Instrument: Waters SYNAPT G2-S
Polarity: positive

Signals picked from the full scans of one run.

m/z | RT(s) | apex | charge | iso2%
256.081 | 77 | 1.1e4 | - | -
184.097 | 77 | 8.6e3 | - | -
260.149 | 77 | 7.0e3 | - | -
144.066 | 78 | 1.2e4 | - | -
140.071 | 78 | 7.1e3 | - | -
153.041 | 79 | 4.8e4 | - | -
338.087 | 80 | 3.5e4 | 1 | -
290.134 | 80 | 2.0e4 | - | -
215.048 | 80 | 1.9e4 | - | -
226.119 | 80 | 9.6e3 | - | -
295.129 | 80 | 7.7e3 | - | -
166.072 | 81 | 9.3e4 | - | -
262.165 | 81 | 7.9e4 | - | -
313.139 | 81 | 9.9e3 | - | -
283.139 | 83 | 3.2e4 | 1 | -
112.076 | 83 | 2.1e4 | - | -
152.057 | 83 | 1.6e4 | - | -
150.091 | 83 | 1.5e4 | - | -
297.108 | 83 | 1.0e4 | - | -
210.076 | 83 | 9.5e3 | - | -
239.101 | 83 | 9.4e3 | - | -
285.156 | 84 | 1.3e5 | 1 | -
350.123 | 84 | 1.7e4 | - | -
136.062 | 84 | 9.0e3 | - | -
511.251 | 84 | 8.0e3 | - | -
282.145 | 84 | 7.2e3 | - | -
289.049 | 84 | 6.7e3 | - | -
254.102 | 85 | 5.6e4 | 1 | -
245.150 | 85 | 3.7e4 | 1 | -
196.097 | 85 | 2.3e4 | - | -
199.108 | 85 | 2.3e4 | - | -
247.129 | 85 | 2.1e4 | - | -
473.177 | 85 | 1.9e4 | - | -
132.066 | 85 | 1.8e4 | 1 | -
281.149 | 85 | 1.8e4 | - | -
568.272 | 85 | 1.7e4 | 1 | -
302.171 | 85 | 1.0e4 | - | -
178.087 | 85 | 1.0e4 | - | -
255.145 | 85 | 9.3e3 | - | -
118.087 | 85 | 8.2e3 | - | -
354.130 | 85 | 7.3e3 | - | -
168.102 | 85 | 6.7e3 | - | -
127.039 | 86 | 2.9e5 | 1 | -
382.077 | 86 | 1.8e5 | - | -
303.071 | 86 | 9.5e4 | - | -
206.045 | 86 | 5.8e4 | - | -
325.053 | 86 | 4.5e4 | 1 | -
341.027 | 86 | 1.3e4 | - | -
181.097 | 86 | 1.2e4 | - | -
122.060 | 86 | 1.0e4 | - | -
178.050 | 86 | 9.2e3 | - | -
279.100 | 86 | 8.7e3 | - | -
163.087 | 86 | 6.9e3 | - | -
311.124 | 87 | 1.1e5 | - | -
126.092 | 87 | 4.7e4 | - | -
182.081 | 87 | 4.1e4 | - | -
440.213 | 87 | 1.7e4 | - | -
285.145 | 87 | 1.4e4 | - | -
213.124 | 87 | 1.4e4 | - | -
172.097 | 87 | 1.2e4 | - | -
189.123 | 87 | 8.8e3 | - | -
171.065 | 87 | 7.9e3 | - | -
169.097 | 87 | 7.6e3 | - | -
290.150 | 87 | 7.0e3 | 1 | -
165.055 | 87 | 6.8e3 | - | -
120.081 | 88 | 9.5e4 | - | -
310.129 | 88 | 3.4e4 | - | -
166.087 | 88 | 2.2e4 | - | -
366.118 | 88 | 1.8e4 | - | -
343.161 | 88 | 9.9e3 | - | -
244.118 | 88 | 7.4e3 | - | -
261.144 | 88 | 7.4e3 | - | -
297.145 | 89 | 3.8e6 | 1 | 1
192.102 | 89 | 2.9e4 | - | -
227.103 | 89 | 2.9e4 | - | -
261.123 | 89 | 2.0e4 | - | -
255.134 | 89 | 1.9e4 | - | -
158.081 | 89 | 1.9e4 | - | -
253.155 | 89 | 1.8e4 | - | -
180.088 | 89 | 1.3e4 | - | -
210.113 | 89 | 1.0e4 | - | -
375.224 | 89 | 8.8e3 | - | -
271.129 | 89 | 7.0e3 | - | -
202.107 | 90 | 6.5e4 | - | -
184.097 | 90 | 3.9e4 | - | -
287.160 | 90 | 3.1e4 | - | -
189.087 | 90 | 2.1e4 | - | -
242.100 | 90 | 1.9e4 | - | -
243.134 | 90 | 1.6e4 | - | -
202.053 | 90 | 1.6e4 | - | -
196.097 | 90 | 8.2e3 | - | -
268.118 | 90 | 6.5e3 | - | -
313.139 | 90 | 6.5e3 | - | -
279.134 | 91 | 5.0e4 | 1 | -
283.129 | 91 | 9.8e3 | - | -
273.144 | 92 | 1.1e4 | - | -
227.139 | 92 | 9.7e3 | - | -
167.081 | 92 | 7.4e3 | - | -
154.087 | 92 | 6.4e3 | - | -
325.139 | 93 | 7.1e4 | - | -
226.108 | 93 | 7.0e4 | 1 | -
280.166 | 93 | 2.0e4 | - | -
129.055 | 93 | 1.7e4 | - | -
132.066 | 93 | 1.5e4 | - | -
330.082 | 93 | 1.3e4 | 1 | -
154.050 | 93 | 9.7e3 | - | -
206.045 | 94 | 7.9e5 | - | -
311.160 | 94 | 2.0e5 | - | -
178.050 | 94 | 1.4e5 | - | -
188.034 | 94 | 1.2e5 | - | -
132.045 | 94 | 1.2e4 | - | -
197.092 | 94 | 8.4e3 | - | -
247.129 | 95 | 2.0e4 | - | -
201.123 | 95 | 1.1e4 | - | -
299.160 | 95 | 8.5e3 | - | -
204.069 | 96 | 2.4e4 | - | -
269.149 | 96 | 7.5e3 | - | -
188.071 | 97 | 8.4e4 | - | -
146.060 | 97 | 3.5e4 | - | -
240.124 | 97 | 2.8e4 | - | -
229.155 | 97 | 2.5e4 | - | -
304.150 | 97 | 2.0e4 | - | -
190.086 | 97 | 1.6e4 | - | -
198.124 | 97 | 1.5e4 | - | -
116.071 | 97 | 1.3e4 | - | -
236.092 | 97 | 8.8e3 | - | -
206.118 | 97 | 8.2e3 | - | -
132.102 | 97 | 6.9e3 | - | -
118.065 | 97 | 6.5e3 | - | -
286.140 | 97 | 6.5e3 | - | -
190.050 | 100 | 2.1e5 | - | -
150.055 | 100 | 1.9e4 | - | -
156.102 | 100 | 9.4e3 | - | -
235.108 | 100 | 8.9e3 | - | -
209.129 | 101 | 3.9e4 | - | -
145.087 | 102 | 1.8e4 | - | -
447.092 | 102 | 1.0e4 | - | -
210.113 | 102 | 1.0e4 | - | -
585.289 | 102 | 9.4e3 | - | -
271.060 | 102 | 6.7e3 | - | -
154.086 | 103 | 1.3e4 | - | -
338.087 | 104 | 1.0e6 | - | -
162.055 | 104 | 3.1e5 | 1 | -
166.087 | 104 | 3.6e4 | - | -
120.081 | 104 | 1.6e4 | - | -
147.044 | 107 | 4.2e4 | - | -
179.071 | 107 | 1.7e4 | - | -
137.060 | 107 | 9.5e3 | - | -
241.086 | 107 | 7.9e3 | - | -
332.134 | 107 | 7.2e3 | - | -
153.055 | 107 | 7.0e3 | - | -
239.139 | 108 | 5.9e4 | - | -
197.129 | 108 | 1.5e4 | - | -
208.097 | 108 | 1.2e4 | - | -
236.092 | 108 | 8.3e3 | - | -
251.139 | 108 | 7.0e3 | - | -
377.145 | 109 | 1.1e5 | - | -
144.082 | 109 | 2.5e4 | - | -
227.128 | 109 | 1.6e4 | - | -
217.097 | 109 | 1.5e4 | 1 | -
411.163 | 109 | 1.2e4 | - | -
209.117 | 109 | 1.2e4 | - | -
168.113 | 109 | 1.1e4 | - | -
134.060 | 109 | 1.0e4 | - | -
191.107 | 109 | 7.8e3 | - | -
263.103 | 110 | 2.2e4 | - | -
310.165 | 110 | 1.6e4 | 1 | -
203.082 | 110 | 1.5e4 | - | -
245.092 | 110 | 1.4e4 | - | -
251.091 | 110 | 1.2e4 | - | -
175.087 | 110 | 1.1e4 | - | -
221.092 | 110 | 1.1e4 | - | -
130.065 | 110 | 8.8e3 | - | -
271.060 | 110 | 7.1e3 | - | -
227.139 | 111 | 7.4e3 | - | -
366.155 | 112 | 4.3e5 | - | -
164.071 | 112 | 1.0e5 | - | -
190.123 | 112 | 4.3e4 | - | -
209.129 | 112 | 9.3e3 | - | -
259.100 | 112 | 8.0e3 | - | -
118.066 | 113 | 6.8e4 | - | -
263.139 | 113 | 3.7e4 | - | -
116.071 | 113 | 1.1e4 | - | -
177.055 | 113 | 1.1e4 | - | -
269.149 | 113 | 8.6e3 | - | -
189.127 | 113 | 7.8e3 | - | -
166.087 | 113 | 6.8e3 | - | -
188.074 | 115 | 5.0e5 | - | -
226.144 | 115 | 4.3e4 | - | -
255.065 | 116 | 2.7e5 | - | -
279.134 | 116 | 1.2e5 | - | -
319.126 | 116 | 3.8e4 | - | -
251.139 | 116 | 3.6e4 | 1 | -
192.102 | 116 | 2.5e4 | - | -
261.123 | 116 | 1.2e4 | - | -
285.076 | 117 | 1.0e5 | - | -
350.101 | 118 | 9.6e4 | - | -
189.033 | 118 | 2.6e4 | - | -
197.117 | 119 | 1.1e4 | - | -
285.124 | 119 | 9.2e3 | 1 | -
302.150 | 119 | 8.5e3 | - | -
493.280 | 120 | 1.8e4 | 1 | -
162.055 | 120 | 1.6e4 | - | -
303.154 | 120 | 6.6e3 | - | -
226.144 | 121 | 6.1e4 | - | -
428.189 | 121 | 2.7e4 | - | -
234.149 | 121 | 1.6e4 | - | -
444.162 | 121 | 1.2e4 | - | -
180.138 | 121 | 1.0e4 | - | -
109.102 | 121 | 8.8e3 | - | -
172.097 | 123 | 4.2e4 | 1 | -
297.144 | 123 | 2.2e4 | 1 | -
251.139 | 123 | 1.5e4 | - | -
257.081 | 125 | 5.2e4 | 1 | -
146.060 | 125 | 3.7e4 | 1 | -
433.112 | 125 | 2.6e4 | - | -
194.081 | 125 | 6.6e3 | - | -
225.110 | 126 | 1.0e4 | - | -
253.155 | 126 | 8.1e3 | - | -
209.117 | 126 | 7.6e3 | - | -
149.096 | 126 | 7.1e3 | - | -
180.102 | 127 | 4.3e4 | - | -
208.097 | 127 | 1.7e4 | - | -
150.092 | 127 | 7.0e3 | - | -
332.207 | 128 | 7.0e3 | - | -
182.129 | 129 | 1.6e4 | - | -
147.044 | 131 | 6.8e3 | - | -
592.297 | 131 | 6.8e3 | 1 | -
431.097 | 132 | 3.3e4 | - | -
297.144 | 133 | 2.8e4 | 1 | -
216.123 | 133 | 2.6e4 | 1 | -
319.127 | 133 | 1.5e4 | - | -
238.105 | 133 | 1.4e4 | - | -
438.238 | 133 | 1.2e4 | - | -
198.113 | 133 | 8.2e3 | 1 | -
239.139 | 133 | 7.8e3 | - | -
192.102 | 133 | 6.8e3 | - | -
206.079 | 136 | 1.3e4 | - | -
109.065 | 136 | 7.5e3 | - | -
130.066 | 138 | 1.7e5 | - | -
233.092 | 138 | 4.3e4 | - | -
182.129 | 139 | 5.0e4 | 1 | -
259.096 | 139 | 1.2e4 | - | -
326.196 | 140 | 7.1e3 | - | -
257.081 | 141 | 9.1e4 | 1 | -
226.144 | 145 | 3.1e4 | - | -
186.112 | 145 | 1.6e4 | - | -
248.125 | 145 | 1.0e4 | - | -
266.137 | 145 | 7.0e3 | 1 | -
175.148 | 146 | 7.4e3 | - | -
271.060 | 147 | 2.2e5 | 1 | -
447.092 | 147 | 1.9e5 | 1 | 4
433.112 | 147 | 4.4e4 | - | -
270.079 | 147 | 1.2e4 | 1 | -
190.123 | 147 | 8.4e3 | 1 | -
503.118 | 149 | 1.7e5 | 1 | 4
255.065 | 149 | 5.1e4 | 1 | -
316.212 | 149 | 2.3e4 | - | -
525.100 | 149 | 6.8e3 | - | -
234.149 | 151 | 6.8e3 | - | -
230.139 | 152 | 2.6e4 | 1 | -
252.121 | 152 | 2.0e4 | - | -
212.128 | 152 | 7.6e3 | - | -
273.076 | 153 | 3.9e4 | - | -
449.107 | 153 | 1.7e4 | - | -
614.207 | 153 | 9.7e3 | - | -
316.212 | 154 | 3.7e4 | 1 | -
226.144 | 156 | 7.9e3 | - | -
202.123 | 157 | 3.0e4 | - | -
206.081 | 159 | 7.7e3 | - | -
271.060 | 161 | 4.2e4 | 1 | -
305.111 | 161 | 1.3e4 | - | -
242.139 | 161 | 1.1e4 | - | -
264.121 | 161 | 9.4e3 | - | -
226.144 | 161 | 9.4e3 | - | -
197.129 | 161 | 9.0e3 | - | -
191.118 | 164 | 1.3e4 | - | -
252.159 | 164 | 9.5e3 | - | -
239.139 | 165 | 4.4e4 | 1 | -
289.116 | 165 | 3.9e4 | - | -
134.097 | 165 | 2.2e4 | - | -
162.092 | 165 | 1.1e4 | - | -
220.064 | 166 | 4.5e4 | 1 | 5
230.079 | 166 | 2.0e4 | - | -
105.070 | 166 | 1.2e4 | - | -
145.991 | 166 | 1.1e4 | 1 | -
133.065 | 166 | 1.1e4 | - | -
208.097 | 166 | 9.3e3 | - | -
346.222 | 168 | 1.1e4 | 1 | -
267.136 | 169 | 1.8e4 | - | -
175.148 | 170 | 1.9e4 | - | -
309.144 | 173 | 3.8e4 | 1 | -
177.164 | 175 | 3.8e4 | 1 | -
411.198 | 175 | 2.4e4 | 1 | 4
271.060 | 175 | 1.1e4 | 1 | -
121.101 | 175 | 6.9e3 | 1 | -
273.075 | 177 | 9.2e3 | - | -
146.060 | 178 | 1.3e4 | - | -
118.065 | 178 | 1.3e4 | - | -
186.112 | 180 | 1.8e4 | 1 | -
266.138 | 181 | 6.8e3 | 1 | -
240.121 | 182 | 1.2e4 | - | -
200.128 | 182 | 1.0e4 | - | -
447.092 | 183 | 8.8e3 | - | -
416.264 | 184 | 2.0e4 | 1 | -
436.160 | 185 | 5.2e4 | 1 | -
243.101 | 185 | 3.8e4 | 1 | -
441.115 | 185 | 2.4e4 | 1 | -
383.112 | 185 | 1.2e4 | - | -
131.050 | 186 | 2.3e5 | 1 | -
103.055 | 186 | 1.2e5 | 1 | -
228.063 | 186 | 3.3e4 | 1 | -
654.175 | 186 | 2.0e4 | 1 | -
449.102 | 186 | 1.6e4 | 1 | -
118.065 | 186 | 1.3e4 | - | -
206.081 | 186 | 1.1e4 | - | -
273.076 | 188 | 8.1e3 | - | -
297.145 | 189 | 9.5e4 | 1 | -
319.126 | 189 | 2.5e4 | - | -
255.134 | 189 | 1.3e4 | - | -
192.102 | 189 | 1.3e4 | - | -
237.123 | 189 | 7.7e3 | - | -
243.102 | 191 | 9.4e4 | 1 | -
383.112 | 191 | 7.1e4 | 1 | 3
436.160 | 191 | 6.3e4 | 1 | -
441.115 | 191 | 3.2e4 | 1 | 5
308.104 | 191 | 2.4e4 | - | -
419.133 | 191 | 2.1e4 | 1 | -
123.044 | 191 | 1.8e4 | - | -
107.049 | 191 | 1.1e4 | - | -
457.087 | 191 | 1.0e4 | 1 | -
309.110 | 191 | 1.0e4 | 1 | -
267.101 | 191 | 9.0e3 | 1 | -
365.102 | 191 | 8.2e3 | - | -
133.065 | 191 | 7.8e3 | - | -
226.144 | 191 | 6.6e3 | - | -
372.238 | 193 | 2.2e4 | 1 | -
278.136 | 194 | 1.4e4 | 1 | -
238.144 | 194 | 1.0e4 | - | -
156.066 | 194 | 7.6e3 | - | -
507.113 | 199 | 1.4e4 | 1 | -
256.155 | 199 | 9.9e3 | 1 | -
255.065 | 200 | 4.8e4 | 1 | 2
459.128 | 200 | 2.4e4 | 1 | -
239.139 | 202 | 2.8e4 | 1 | -
134.097 | 202 | 1.3e4 | - | -
261.121 | 202 | 7.4e3 | - | -
197.129 | 202 | 7.3e3 | - | -
216.138 | 210 | 3.7e4 | 1 | -
150.092 | 210 | 3.6e4 | - | -
218.079 | 210 | 6.5e3 | - | -
245.096 | 213 | 6.3e4 | 1 | 5
519.113 | 215 | 1.6e5 | 1 | 4
271.060 | 215 | 3.2e4 | 1 | -
175.148 | 215 | 1.3e4 | 1 | -
409.183 | 215 | 1.2e4 | 1 | -
541.095 | 215 | 7.0e3 | 1 | -
303.132 | 224 | 2.5e4 | 1 | -
281.150 | 224 | 1.1e4 | - | -
270.170 | 225 | 1.4e5 | 1 | -
252.160 | 225 | 1.0e5 | - | -
292.152 | 225 | 5.1e4 | 1 | -
177.128 | 225 | 2.6e4 | 1 | -
293.136 | 225 | 1.9e4 | 1 | -
235.133 | 225 | 1.4e4 | 1 | -
135.117 | 225 | 1.0e4 | - | -
153.128 | 225 | 7.8e3 | - | -
149.133 | 225 | 7.8e3 | - | -
206.154 | 225 | 6.7e3 | - | -
234.149 | 229 | 1.3e4 | 1 | -
507.113 | 229 | 6.9e3 | 1 | -
203.110 | 230 | 7.6e3 | 1 | -
249.073 | 232 | 7.1e3 | - | -
397.183 | 244 | 3.1e4 | 1 | -
195.138 | 244 | 2.2e4 | 1 | -
264.121 | 244 | 1.6e4 | - | -
135.117 | 244 | 6.9e3 | - | -
275.091 | 266 | 1.4e4 | 1 | 3
299.055 | 266 | 8.8e3 | - | -
255.065 | 270 | 4.0e4 | 1 | -
445.112 | 283 | 9.0e3 | 1 | 6
374.253 | 292 | 1.5e4 | 1 | -
225.110 | 308 | 7.9e3 | - | -
864.707 | 320 | 2.2e4 | - | -
251.162 | 321 | 8.4e4 | - | -
259.096 | 327 | 1.6e5 | - | -
271.060 | 329 | 2.6e4 | - | -
374.253 | 331 | 4.3e4 | - | -
705.380 | 332 | 7.7e4 | 1 | -
1097.834 | 350 | 2.4e5 | - | -
1166.453 | 350 | 2.2e5 | - | -
1036.734 | 350 | 2.0e5 | - | -
1097.600 | 350 | 1.9e5 | - | -
1166.137 | 350 | 1.8e5 | - | -
1166.588 | 350 | 1.7e5 | - | -
1107.245 | 350 | 4.0e4 | - | -
1038.958 | 350 | 2.3e4 | - | -
1038.124 | 350 | 1.9e4 | - | -
1036.624 | 351 | 6.4e4 | - | -
1101.426 | 352 | 1.1e5 | - | -
